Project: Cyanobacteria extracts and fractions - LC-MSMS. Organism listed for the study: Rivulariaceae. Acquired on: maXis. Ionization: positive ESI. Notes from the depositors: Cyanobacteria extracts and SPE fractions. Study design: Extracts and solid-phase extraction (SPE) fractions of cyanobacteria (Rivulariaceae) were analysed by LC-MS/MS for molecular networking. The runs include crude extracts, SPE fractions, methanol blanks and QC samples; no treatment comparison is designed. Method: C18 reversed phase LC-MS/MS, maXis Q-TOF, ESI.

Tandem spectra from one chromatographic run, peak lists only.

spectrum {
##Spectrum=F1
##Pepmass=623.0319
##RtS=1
M/Z	Abundance %
269.9237	4
289.9320	6
331.9443	10
351.9517	7
353.9460	4
393.9636	20
413.9707	12
415.9663	11
455.9824	16
457.9792	5
475.9900	17
477.9860	31
478.9840	4
540.0042	86
541.0059	9
558.0149	30
623.0319	100
}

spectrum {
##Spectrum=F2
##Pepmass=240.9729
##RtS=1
M/Z	Abundance %
84.9307	100
102.9435	5
116.9429	3
131.0624	3
134.9327	5
134.9552	11
145.0790	3
158.9876	3
162.9523	44
163.9575	3
180.9655	35
198.9797	5
225.1515	2
}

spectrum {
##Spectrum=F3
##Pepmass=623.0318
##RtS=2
M/Z	Abundance %
269.9244	4
289.9315	6
290.9168	4
291.9268	4
331.9440	10
351.9508	8
353.9467	5
393.9639	20
395.9589	4
413.9702	12
415.9661	13
455.9822	18
457.9790	6
475.9894	19
477.9852	32
478.9861	4
540.0040	90
541.0069	9
558.0150	28
623.0321	100
}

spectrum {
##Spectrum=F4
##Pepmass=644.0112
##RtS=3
M/Z	Abundance %
325.1979	5
327.2207	10
329.1269	6
517.9931	5
602.0226	26
622.0267	11
644.0103	100
}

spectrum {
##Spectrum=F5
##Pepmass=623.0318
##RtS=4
M/Z	Abundance %
287.9359	4
289.9306	5
331.9439	9
333.9412	4
351.9506	7
353.9465	4
393.9637	18
395.9615	4
413.9710	10
415.9654	12
455.9823	16
457.9786	5
475.9886	19
477.9852	32
478.9843	4
540.0037	85
541.0072	9
558.0142	26
559.0193	4
623.0315	100
}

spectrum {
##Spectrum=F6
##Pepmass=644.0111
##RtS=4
M/Z	Abundance %
325.2024	9
327.2206	13
425.9536	5
495.9557	6
539.9977	5
602.0225	19
644.0072	100
}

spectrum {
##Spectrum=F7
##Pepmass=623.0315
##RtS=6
M/Z	Abundance %
269.9237	4
289.9307	6
290.9167	4
291.9270	3
331.9445	10
333.9400	4
351.9514	8
353.9457	4
373.9578	4
393.9635	19
395.9601	4
413.9716	12
415.9667	12
455.9820	17
457.9796	6
475.9893	18
477.9856	33
478.9804	4
540.0040	86
541.0060	9
558.0155	26
623.0312	100
}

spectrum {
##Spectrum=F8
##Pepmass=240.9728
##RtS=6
M/Z	Abundance %
84.9305	100
102.9441	5
134.9557	11
135.9599	2
136.9508	3
138.9783	2
143.0615	3
146.9792	2
150.9845	3
162.9529	30
164.9491	2
180.9643	28
198.9761	9
}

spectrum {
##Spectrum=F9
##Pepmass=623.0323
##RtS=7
M/Z	Abundance %
289.9320	6
331.9442	10
351.9501	6
353.9476	4
393.9635	17
413.9710	11
415.9663	10
455.9824	15
457.9796	5
475.9901	17
477.9857	30
478.9829	4
540.0036	80
541.0071	10
558.0151	25
623.0317	100
}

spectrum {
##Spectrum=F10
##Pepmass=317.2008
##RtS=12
M/Z	Abundance %
84.9308	37
95.0577	10
102.9427	11
105.0429	15
107.0601	12
119.0600	26
121.0761	9
133.0770	19
135.0567	12
143.0627	9
145.0780	23
147.0938	16
157.0810	14
159.0595	10
161.0748	19
161.1107	9
162.9524	100
163.0532	10
175.0933	9
177.0712	10
180.9647	67
198.9757	33
}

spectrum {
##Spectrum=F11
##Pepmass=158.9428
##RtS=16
M/Z	Abundance %
61.9830	4
63.9666	27
64.9639	5
78.9915	100
79.9918	10
80.9888	16
}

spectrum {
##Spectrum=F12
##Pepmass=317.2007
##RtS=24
M/Z	Abundance %
84.9303	40
93.0424	22
105.0432	30
107.0597	28
119.0606	22
121.0747	18
131.0621	17
133.0787	27
143.0643	15
145.0787	32
149.0722	12
157.0792	26
161.0750	23
161.1117	12
162.9531	100
169.0813	20
171.0958	16
173.0749	15
180.9650	60
183.0982	20
197.1134	14
198.9771	24
}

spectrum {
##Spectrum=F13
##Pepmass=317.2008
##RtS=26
M/Z	Abundance %
84.9291	24
95.0581	15
105.0440	26
107.0581	30
119.0606	26
121.0763	14
133.0768	26
143.0639	14
145.0803	20
149.0737	12
157.0785	27
161.0763	16
162.9528	100
171.0956	23
173.1117	14
175.0920	15
177.0728	23
180.9641	94
198.9765	18
211.1310	15
217.1099	12
253.1834	15
}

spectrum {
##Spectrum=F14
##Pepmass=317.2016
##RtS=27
M/Z	Abundance %
84.9299	42
91.0249	9
105.0432	19
119.0598	22
121.0736	12
131.0629	13
133.0779	25
143.0632	21
145.0795	24
147.0944	18
159.0953	16
161.0746	20
162.9531	100
169.0799	10
171.0975	12
173.0754	11
173.1130	16
175.0934	10
180.9651	84
183.0978	16
198.9778	21
211.1333	9
}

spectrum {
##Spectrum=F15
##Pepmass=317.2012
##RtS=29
M/Z	Abundance %
84.9300	35
91.0246	17
93.0423	18
105.0433	24
107.0595	17
119.0609	37
121.0761	18
131.0602	24
133.0776	28
145.0784	29
147.0578	19
147.0953	16
156.0731	14
157.0784	17
159.0955	19
161.0744	27
162.9528	100
171.0983	23
177.0737	16
180.9644	86
183.0962	16
198.9770	23
}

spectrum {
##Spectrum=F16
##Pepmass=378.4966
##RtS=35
M/Z	Abundance %
107.0611	6
162.9518	9
188.9025	7
243.0071	6
296.9083	6
339.1837	100
340.1875	17
357.1975	21
376.2328	7
}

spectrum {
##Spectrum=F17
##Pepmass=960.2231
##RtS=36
M/Z	Abundance %
158.9420	3
225.0284	4
339.1848	58
340.1860	19
341.2017	32
342.1976	5
343.2191	7
357.1981	8
359.0171	4
622.0283	3
644.0109	100
645.0122	13
}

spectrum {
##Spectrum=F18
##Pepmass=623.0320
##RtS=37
M/Z	Abundance %
289.9311	5
311.9374	4
331.9439	10
351.9513	7
353.9462	4
393.9641	19
413.9709	12
415.9668	11
455.9827	17
457.9770	6
475.9905	17
477.9855	35
478.9812	4
540.0045	86
541.0078	9
558.0145	26
623.0316	100
}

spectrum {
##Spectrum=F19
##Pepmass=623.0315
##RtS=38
M/Z	Abundance %
269.9236	4
289.9309	6
290.9160	4
329.9485	3
331.9439	11
351.9524	8
353.9467	4
373.9586	4
393.9644	19
395.9585	3
413.9708	11
415.9666	12
455.9828	16
457.9767	5
475.9893	19
477.9859	33
478.9857	3
540.0041	85
541.0056	9
558.0151	29
559.0184	4
623.0310	100
}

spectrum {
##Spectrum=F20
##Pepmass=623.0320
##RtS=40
M/Z	Abundance %
269.9240	4
289.9307	4
291.9271	4
331.9431	9
333.9412	4
351.9516	7
353.9481	4
373.9577	3
393.9638	16
395.9594	4
413.9707	13
415.9671	10
455.9827	16
457.9794	5
475.9899	18
477.9858	31
540.0038	83
541.0066	9
558.0151	27
623.0319	100
}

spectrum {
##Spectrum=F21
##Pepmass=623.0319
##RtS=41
M/Z	Abundance %
269.9238	4
289.9321	6
290.9161	4
311.9345	4
331.9447	12
333.9408	4
351.9512	8
373.9556	4
393.9647	20
395.9600	5
413.9711	13
415.9668	12
455.9827	18
457.9803	6
475.9893	22
477.9853	31
478.9841	4
540.0041	89
541.0077	11
558.0157	29
623.0319	100
}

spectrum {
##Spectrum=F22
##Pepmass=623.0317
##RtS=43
M/Z	Abundance %
269.9229	4
289.9319	6
290.9147	4
331.9451	10
351.9511	6
353.9468	4
393.9643	19
413.9719	11
415.9652	11
455.9835	15
457.9794	5
475.9898	17
477.9858	31
478.9825	4
540.0042	81
541.0070	8
558.0155	25
623.0318	100
}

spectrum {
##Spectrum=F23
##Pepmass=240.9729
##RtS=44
M/Z	Abundance %
84.9308	100
86.9225	3
102.9418	6
131.0599	2
132.9450	2
134.9538	10
150.9279	2
158.0762	2
162.9522	35
163.0903	2
164.9495	3
178.9323	3
180.9654	28
181.9645	2
184.9564	3
198.9756	11
}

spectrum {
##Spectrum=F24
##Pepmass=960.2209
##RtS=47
M/Z	Abundance %
299.0563	9
339.1845	59
340.1897	19
341.1992	34
342.2033	10
343.2128	6
357.1995	10
415.0291	5
644.0102	100
645.0165	20
646.0212	4
}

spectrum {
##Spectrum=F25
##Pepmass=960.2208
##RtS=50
M/Z	Abundance %
158.9413	3
299.0526	5
339.1854	51
340.1844	17
341.1652	4
341.2012	26
342.2058	9
343.2167	6
344.2065	3
357.1943	11
644.0110	100
645.0114	14
}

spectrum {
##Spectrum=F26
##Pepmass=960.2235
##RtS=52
M/Z	Abundance %
288.9039	3
339.1842	62
340.1894	15
341.2011	32
342.2007	7
343.1746	4
343.2156	7
355.0594	5
357.1961	10
358.2021	6
359.0217	6
644.0108	100
645.0127	15
645.9950	3
}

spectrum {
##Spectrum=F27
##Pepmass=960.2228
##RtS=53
M/Z	Abundance %
226.9386	2
300.0505	4
337.1587	3
339.1831	62
340.1898	11
341.1986	42
342.2046	5
343.2076	4
355.0605	5
357.1966	14
644.0115	100
645.0119	10
}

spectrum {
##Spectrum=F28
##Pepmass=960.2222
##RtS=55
M/Z	Abundance %
225.0289	4
281.0335	3
339.1854	68
340.1903	17
341.1983	28
342.2002	12
343.2115	8
357.1940	17
360.0191	4
644.0087	100
645.0076	11
646.0262	6
}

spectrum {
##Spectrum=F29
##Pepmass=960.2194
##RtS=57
M/Z	Abundance %
158.9425	6
281.0362	5
297.2091	3
299.0508	4
339.1828	41
340.1900	14
341.1564	5
341.1994	31
342.2051	11
343.2113	3
355.0661	4
357.1955	12
644.0117	100
645.0150	17
}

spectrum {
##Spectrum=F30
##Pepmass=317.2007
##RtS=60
M/Z	Abundance %
84.9306	31
91.0258	13
105.0432	24
107.0568	12
119.0605	20
133.0775	19
135.0548	10
145.0807	13
159.0941	14
161.0763	26
161.1114	10
162.9527	100
165.0708	10
169.0801	11
171.0971	19
180.9649	83
183.0978	13
187.0927	15
197.1124	11
198.9778	23
211.1289	10
299.1913	10
}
